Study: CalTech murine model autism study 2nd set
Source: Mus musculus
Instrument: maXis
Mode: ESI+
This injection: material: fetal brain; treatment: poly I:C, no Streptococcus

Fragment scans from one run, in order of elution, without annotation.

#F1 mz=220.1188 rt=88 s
-----
88.0842;10
90.0528;17
101.0395;10
116.0541;35
116.0742;10
124.0786;12
131.0047;6
133.9793;10
142.0306;6
142.0867;10
159.0946;10
166.0831;11
174.9922;10
183.0205;5
184.0928;8
187.1159;10
202.0531;13
202.1113;16
206.1335;9
211.0127;16
214.9943;7
220.1162;100
-----

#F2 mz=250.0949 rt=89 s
-----
84.0480;7
99.0401;6
108.9592;7
123.0821;6
132.9595;7
136.0638;100
137.0690;4
138.0608;6
150.9208;5
184.0133;8
186.0737;7
231.0555;6
235.0748;6
250.0974;70
-----

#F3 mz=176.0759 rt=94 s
-----
84.9514;15
87.0276;21
105.0016;10
110.9767;8
130.0682;10
130.0963;6
133.0099;10
150.0107;6
153.0137;9
155.0191;10
159.0122;8
159.0478;24
163.1260;9
176.0743;100
-----

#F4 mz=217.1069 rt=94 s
-----
90.0361;8
130.0515;8
157.0774;5
170.0632;7
176.0072;7
184.0961;9
193.0039;22
211.0112;6
215.0173;9
217.1070;100
-----

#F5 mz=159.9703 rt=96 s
-----
97.9715;55
98.9829;25
108.0823;26
114.9657;16
115.9584;22
117.0581;40
118.0682;26
130.0660;20
132.0821;31
133.0073;22
133.0844;23
141.9637;20
142.0674;26
147.9665;18
150.0014;48
158.0882;20
159.9743;100
-----

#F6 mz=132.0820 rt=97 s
-----
74.9408;12
84.9596;15
86.0967;11
88.0176;15
91.0400;8
112.0303;11
113.9650;10
114.0927;12
115.0548;13
117.0541;10
118.0638;12
129.0295;7
132.0831;100
-----

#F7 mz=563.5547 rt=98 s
-----
84.8810;18
130.0524;18
136.0636;100
187.1197;26
205.1010;35
215.1166;18
245.0909;20
260.0930;21
286.0802;20
298.0995;26
314.0331;27
353.9651;19
373.1466;19
395.9923;18
412.0233;25
428.0380;65
476.2625;21
492.7417;18
507.9953;23
561.3126;20
561.9203;20
563.5544;37
-----

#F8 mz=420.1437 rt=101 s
-----
84.0781;13
130.0473;12
132.9651;10
155.0854;14
177.0336;84
198.0451;15
205.0483;13
265.1315;15
289.0498;22
291.0993;22
300.1599;16
306.0787;12
331.2190;13
345.1075;16
357.2030;11
361.0619;15
375.7139;11
402.1288;12
412.8928;12
417.4791;13
417.9125;11
420.1428;100
-----

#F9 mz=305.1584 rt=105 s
-----
86.0948;11
144.0215;8
155.0428;8
156.0804;6
166.1258;7
174.0143;6
175.1276;9
176.0758;7
182.0713;9
189.1191;6
201.0473;6
233.1463;8
243.9432;8
253.1618;8
254.0784;6
257.0328;9
258.0612;10
260.1754;6
265.0047;7
266.2184;8
303.0379;7
305.1570;100
-----

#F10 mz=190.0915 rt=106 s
-----
86.0951;4
100.1090;5
100.9713;8
101.0419;25
122.0276;14
125.9841;4
134.0605;6
143.9945;7
144.0132;6
144.0858;5
144.1050;12
144.9581;5
146.0618;6
149.0135;6
161.9641;8
162.0194;6
172.0050;8
172.0961;4
173.0692;21
178.0225;7
190.0921;100
-----

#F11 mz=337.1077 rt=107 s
-----
102.0527;15
111.0573;10
120.0824;8
129.1027;9
136.0628;10
162.0069;16
162.0540;13
173.1272;9
187.0595;13
189.0233;9
192.9109;9
216.9756;17
218.9100;13
226.1251;8
241.8881;14
264.1042;9
275.8545;9
281.1156;12
304.2369;11
308.0580;9
335.1295;12
337.1060;100
-----

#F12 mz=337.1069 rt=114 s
-----
116.0570;7
130.0647;8
135.0888;7
143.1185;7
162.0567;7
189.1263;8
192.1031;6
204.0737;11
244.9155;11
255.1422;8
268.8910;7
280.0302;7
292.0649;6
296.9351;7
299.1514;6
305.1270;6
308.9062;7
313.0540;8
327.1029;10
334.3998;10
334.9045;7
337.1052;100
-----

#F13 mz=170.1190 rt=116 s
-----
81.9947;7
90.9081;14
97.0336;10
97.0993;11
107.0853;19
124.0212;15
124.1217;14
125.0797;9
125.0987;24
130.0122;15
136.0831;7
142.1221;28
142.9613;11
146.9853;8
147.9425;13
148.0169;13
151.0869;10
153.0890;13
156.0285;11
166.0006;13
167.1070;8
170.1199;100
-----

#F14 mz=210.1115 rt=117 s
-----
133.1034;7
165.1018;9
166.0802;9
179.1098;4
183.0180;8
186.9370;6
188.0839;8
193.0949;3
195.1237;5
201.0569;6
206.0178;6
210.1121;100
-----

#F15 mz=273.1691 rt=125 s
-----
108.0256;11
144.0683;11
167.0139;7
182.9782;10
187.0726;8
201.0189;10
201.9643;9
211.2027;7
223.0577;8
229.1180;5
249.0574;6
251.0445;5
252.0298;18
264.0197;7
264.0399;8
271.1937;8
271.2258;7
273.1710;100
-----

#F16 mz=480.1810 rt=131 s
-----
143.0850;24
147.0744;17
155.0839;15
187.0599;16
216.1090;11
229.9922;11
230.1081;32
238.9025;11
244.0913;11
248.1140;20
255.9458;9
277.1322;11
299.2066;10
325.1851;11
333.1236;64
334.1278;13
377.1484;10
460.1837;11
462.1800;10
470.2289;12
471.0639;10
480.1779;100
-----

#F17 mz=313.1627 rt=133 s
-----
77.0383;11
105.0627;11
113.0361;10
132.0123;11
143.0185;13
149.0602;30
153.1271;13
167.0780;11
169.0651;16
178.9057;13
195.1194;11
212.9386;11
224.1396;13
227.0700;15
245.0250;12
249.9624;14
254.9763;14
263.9912;12
271.9510;16
278.2408;16
311.2386;16
313.1612;100
-----

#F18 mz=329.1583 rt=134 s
-----
75.0629;8
85.0450;8
98.9855;8
120.0804;10
147.9688;10
149.1000;8
161.0155;10
167.0757;6
177.1129;6
189.0541;7
195.1014;6
196.1120;6
198.1119;8
209.1524;7
217.9823;6
221.0462;9
256.0023;11
276.9947;9
296.1054;9
313.1350;6
313.1580;16
329.1582;100
-----

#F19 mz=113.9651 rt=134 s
-----
90.9425;86
113.9661;100
-----

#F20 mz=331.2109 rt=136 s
-----
86.0983;3
127.1115;3
148.9810;5
149.0614;4
149.0956;5
153.0257;3
155.0807;2
156.8907;4
180.0958;3
198.0909;3
204.0516;4
218.0857;3
254.1263;4
258.0960;4
274.0504;4
280.9906;4
285.0623;3
301.0994;3
316.2821;4
329.1623;5
329.1917;7
331.2094;100
-----

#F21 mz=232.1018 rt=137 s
-----
133.0304;48
139.0202;46
144.0894;60
178.1262;70
184.9886;32
186.0981;24
188.9203;44
190.0921;100
198.9818;30
203.1660;52
206.0090;50
210.0322;48
210.0649;34
218.1035;24
220.1229;48
-----

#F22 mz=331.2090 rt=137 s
-----
86.0928;10
107.0815;11
109.1028;8
132.0137;7
149.0624;38
187.0089;10
213.1226;12
218.9497;13
219.0252;8
252.0151;8
253.0626;7
254.0375;8
257.0722;9
259.0563;8
261.0987;9
309.0617;8
313.1696;22
315.0182;10
329.1233;8
329.2005;34
329.3121;9
331.2086;100
-----

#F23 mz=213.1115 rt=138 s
-----
84.9618;11
102.9706;9
131.9305;21
135.0025;8
151.0084;13
162.0121;16
167.9558;10
168.0251;15
170.9651;8
185.0267;7
189.0127;15
204.0913;12
209.0154;11
213.1106;100
-----

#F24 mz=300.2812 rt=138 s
-----
81.0629;8
127.0724;10
140.1471;38
141.1280;6
141.1501;16
155.1075;10
175.0441;18
197.1148;7
209.1103;12
209.1464;16
229.0018;11
231.0520;6
235.1669;14
256.7490;15
258.9964;9
261.0646;7
263.7380;14
264.2492;11
265.0362;11
273.0916;10
280.1432;7
300.2797;100
-----

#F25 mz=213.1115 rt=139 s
-----
106.0783;4
117.9952;6
125.9818;9
130.1245;12
131.0014;5
133.0897;6
136.9947;8
144.0212;8
149.9440;10
161.0277;8
162.0124;5
189.0102;11
196.1241;5
209.1530;6
211.0594;10
213.1095;100
-----

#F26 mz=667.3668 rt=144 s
-----
86.0982;34
129.1043;54
132.1026;25
167.0824;23
185.0914;21
189.1205;22
217.0891;20
316.1165;17
317.1829;22
398.2433;30
426.2356;19
445.2802;19
497.2698;31
516.3139;60
563.2952;29
563.7854;20
629.4009;20
633.3273;27
633.8262;24
642.3314;19
661.7130;28
667.3650;100
-----

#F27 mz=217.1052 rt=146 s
-----
129.0685;11
133.9297;13
139.9991;8
152.9385;9
158.0218;10
166.0102;5
170.0846;8
171.0373;15
173.0586;16
175.9936;16
179.1826;6
183.0502;8
183.9468;11
193.0036;7
195.0117;16
211.0165;20
212.0005;17
213.0417;5
214.8145;13
217.1057;100
-----

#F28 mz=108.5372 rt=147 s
-----
86.0061;56
87.0040;100
96.0104;70
-----

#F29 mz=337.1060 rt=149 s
-----
97.0323;6
117.0662;9
147.0004;8
159.9742;9
189.1585;8
198.9879;10
203.0225;8
253.0787;9
254.0772;8
274.9888;7
275.1322;9
281.8663;12
286.0080;7
289.1306;11
295.2874;10
311.9954;12
312.0381;8
318.6568;9
321.1671;8
325.0898;7
335.1811;14
337.1016;100
-----

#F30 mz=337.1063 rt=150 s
-----
98.0626;8
111.0433;9
117.0696;6
144.9632;6
152.0463;6
161.1329;5
162.1326;7
166.0478;5
174.9033;5
181.1583;6
192.9894;10
209.0926;4
218.9232;6
235.0109;5
237.0796;6
247.9839;7
248.1469;6
256.8821;6
288.0540;5
309.1120;11
330.9691;7
337.1061;100
-----

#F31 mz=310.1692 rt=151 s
-----
120.0124;8
136.9544;4
138.0015;7
138.0232;100
139.0279;3
151.0092;4
152.0551;2
164.9945;5
198.0453;64
198.9783;4
199.0476;8
200.0413;7
203.0320;3
206.1211;4
221.1472;3
223.1565;3
225.0422;6
235.9923;4
254.9758;3
274.1106;3
277.0065;6
310.1706;71
-----

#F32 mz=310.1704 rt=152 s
-----
93.0763;2
112.0512;2
120.0125;3
138.0226;60
163.1121;2
167.0792;2
170.1104;2
180.0328;10
183.0185;2
198.0464;41
199.0526;6
200.0409;3
217.0913;2
228.0124;2
233.1568;2
239.0944;3
243.0075;4
245.0278;2
251.2267;3
269.9262;3
308.2151;2
310.1703;100
-----

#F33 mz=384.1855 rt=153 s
-----
126.0483;14
131.0832;13
161.0990;11
173.1222;15
175.1088;13
177.1348;11
183.1241;15
190.0079;11
194.9556;13
203.1100;12
220.9259;11
233.1901;20
259.1660;16
272.0604;18
275.0075;14
310.0179;12
328.1300;15
342.1723;25
378.8896;20
382.2232;16
382.2639;15
384.1827;100
-----

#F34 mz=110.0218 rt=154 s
-----
87.0044;41
96.0100;100
99.0048;13
100.0326;5
105.0157;14
106.0138;8
-----

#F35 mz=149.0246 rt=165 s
-----
88.9526;5
98.9717;4
118.0288;8
122.0359;7
130.0518;13
131.9983;12
149.0256;100
-----

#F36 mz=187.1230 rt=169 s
-----
114.9681;4
139.1163;9
145.1048;8
163.1163;13
165.0697;29
166.0716;11
169.0219;9
173.1237;9
181.1095;7
181.9493;20
183.0239;8
185.0352;10
187.1213;100
-----

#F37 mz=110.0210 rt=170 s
-----
87.0057;100
90.9483;8
96.0103;42
99.0143;73
106.0119;23
110.0190;19
-----

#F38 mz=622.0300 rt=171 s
-----
174.9821;3
235.1033;3
245.9406;3
246.9126;4
271.0009;3
274.0964;3
287.9469;8
289.9442;6
309.9418;3
325.0446;4
332.9464;5
353.9642;4
391.9670;4
413.9819;4
437.1829;3
442.9374;4
475.9953;6
478.0027;5
505.7986;3
540.0084;11
559.0095;4
622.0308;100
-----

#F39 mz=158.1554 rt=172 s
-----
74.9325;9
97.9722;7
125.0184;9
127.0263;6
139.0210;7
139.1108;5
149.0302;6
158.1571;100
-----

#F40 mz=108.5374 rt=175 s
-----
77.9994;49
87.0037;41
89.9968;36
96.0080;100
102.9093;43
-----

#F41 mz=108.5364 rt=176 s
-----
86.0038;10
87.0028;8
89.4822;13
89.5063;6
96.0072;11
98.5133;100
-----

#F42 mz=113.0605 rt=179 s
-----
100.9443;8
113.0609;100
-----

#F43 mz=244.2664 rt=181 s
-----
97.0264;11
125.9964;7
157.0144;10
158.0119;6
167.0249;7
185.9776;5
195.0526;4
198.9984;9
203.0615;6
208.9771;11
212.0742;7
225.0531;8
225.0930;6
244.2660;100
-----

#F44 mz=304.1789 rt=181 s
-----
113.0643;25
115.9578;20
122.0797;100
166.9782;25
210.0911;23
213.9573;23
220.1183;26
227.9397;32
229.0744;28
238.0034;28
239.1350;23
242.2898;23
244.1147;26
256.0132;41
256.2693;40
263.0593;23
265.0304;23
265.9308;22
267.1179;45
273.3061;31
288.3369;40
289.1588;30
-----

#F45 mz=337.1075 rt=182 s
-----
231.9720;8
237.0828;6
238.0687;6
242.9853;9
251.9518;4
257.2332;6
262.9133;5
264.9485;8
266.8809;9
277.1379;6
282.9572;6
289.1646;10
295.8876;5
306.2166;5
313.0995;6
314.0986;9
317.0132;9
317.2110;7
319.2918;5
331.2241;9
335.1927;5
337.1065;100
-----

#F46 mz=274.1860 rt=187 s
-----
85.0996;7
87.0299;7
101.0389;8
105.0763;12
112.9890;10
116.0382;9
133.0623;11
134.0290;7
170.1927;7
185.1357;8
189.0247;7
191.0415;8
194.1909;9
195.0618;17
201.0440;9
201.1080;9
207.0613;10
228.1767;13
258.8695;9
262.0880;11
267.0710;10
274.1858;100
-----

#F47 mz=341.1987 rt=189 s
-----
101.0583;19
107.0475;24
119.0690;11
121.0653;5
137.0746;6
147.0819;21
149.0619;81
150.0618;6
163.1131;77
201.0947;5
205.1227;12
264.2650;6
266.9456;5
267.1247;100
268.1337;12
269.1268;6
285.1331;54
286.1370;25
289.1273;5
310.6744;6
323.1861;18
341.1976;7
-----

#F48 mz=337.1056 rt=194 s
-----
97.0091;9
129.1041;13
135.0000;18
135.0765;10
159.0265;12
167.0875;8
203.0905;9
209.9428;14
232.9570;9
233.1253;15
237.1151;18
249.1859;11
253.9522;10
260.9886;10
266.0716;10
277.1376;8
290.9895;12
293.0356;11
308.9820;10
320.9481;10
335.2280;15
337.1066;100
-----

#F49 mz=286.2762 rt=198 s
-----
88.0736;11
106.0827;10
113.0627;24
133.0614;10
133.9330;7
134.0502;15
135.0795;10
147.9899;17
150.9769;13
169.0521;10
201.0004;9
207.0575;15
220.0704;9
224.0428;11
225.1500;10
236.1068;19
254.0840;9
268.2670;100
269.2643;18
270.2739;9
272.9867;13
286.2780;79
-----

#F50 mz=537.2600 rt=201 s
-----
119.0859;92
120.0733;3
120.0914;9
122.9170;3
123.0560;79
124.0420;4
124.0573;4
134.0683;3
135.0812;29
136.0857;3
147.0683;6
261.8256;3
281.1390;18
295.1158;3
414.7399;3
415.1289;4
415.2125;100
416.1712;3
416.2118;11
417.2227;7
437.1925;4
535.3232;3
-----

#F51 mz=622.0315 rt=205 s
-----
104.1068;10
243.9424;5
245.9375;4
247.9409;4
268.9447;5
274.9441;4
289.9449;7
291.9430;4
310.1767;5
320.0394;4
332.0887;5
332.3193;3
340.1436;3
349.9719;3
415.2973;3
477.9646;3
477.9872;3
522.9503;3
529.0656;3
540.0010;6
619.3760;3
622.0280;100
-----

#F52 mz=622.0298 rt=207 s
-----
268.9359;3
274.0885;4
274.9299;3
287.9468;3
308.0347;4
309.9434;3
310.1843;10
359.2165;3
373.9754;4
393.9695;4
411.9809;3
444.0068;3
455.9884;4
470.8817;3
477.9888;6
495.1784;3
540.0001;5
542.5885;3
546.9464;5
558.0126;3
619.4304;3
622.0291;100
-----

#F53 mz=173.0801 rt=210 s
-----
113.0175;15
131.9306;10
132.0045;21
149.9131;15
149.9440;16
150.0144;28
150.9022;10
165.0126;10
167.0217;12
167.9539;9
173.0780;100
-----

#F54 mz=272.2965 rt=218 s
-----
135.0795;9
136.9305;11
148.0397;12
151.1526;10
174.0500;14
175.9935;15
178.0602;15
211.1475;10
214.9651;8
222.0219;10
228.9621;11
240.0991;7
246.0336;13
252.9552;10
264.9956;13
270.3154;10
272.2997;100
-----

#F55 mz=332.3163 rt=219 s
-----
81.0693;61
85.1036;70
123.0859;73
149.0566;82
157.0881;66
183.9899;100
184.0486;41
200.0485;77
209.0166;48
210.9660;61
218.8680;41
223.0150;52
232.1219;48
236.8760;45
244.8788;59
256.8839;64
273.0557;39
273.1525;52
287.1291;55
290.0772;50
290.1866;55
299.0702;75
-----

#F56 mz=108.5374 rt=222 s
-----
78.0007;48
87.0050;100
96.0108;28
99.0162;25
-----

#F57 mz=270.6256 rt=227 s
-----
75.0091;72
98.9768;40
110.9939;37
128.9883;40
135.0849;30
136.9194;42
139.0061;38
172.9558;100
195.0218;30
196.0193;63
197.0828;40
206.9291;35
211.0135;25
216.0020;35
225.0440;40
228.9821;87
241.1506;77
242.1888;40
247.9962;40
248.1530;43
256.9755;53
264.9861;25
-----

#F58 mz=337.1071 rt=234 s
-----
115.0724;10
118.9293;12
124.9996;5
126.0211;6
133.1079;17
163.0773;8
173.1409;12
191.1395;6
224.0922;9
240.8748;6
246.9189;5
263.0454;7
263.1012;6
266.9845;6
280.9373;7
289.9819;6
300.0642;6
317.6938;11
319.2875;11
333.9035;8
335.2847;16
337.1034;100
-----

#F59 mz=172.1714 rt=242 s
-----
88.9527;8
90.9028;7
136.0255;11
137.9623;11
143.0638;9
149.0165;14
150.0150;13
151.0173;14
166.0010;16
169.0254;5
172.1712;100
-----

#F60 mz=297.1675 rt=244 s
-----
97.0935;28
98.9707;32
150.9924;34
167.0266;28
172.9513;28
184.0742;100
188.9228;29
228.9763;28
239.2354;57
240.9497;37
245.9935;28
246.9955;27
256.0034;49
257.0024;27
268.1520;32
275.2209;32
277.1333;37
277.1596;88
278.1594;54
285.1392;34
286.1681;64
294.1496;36
-----
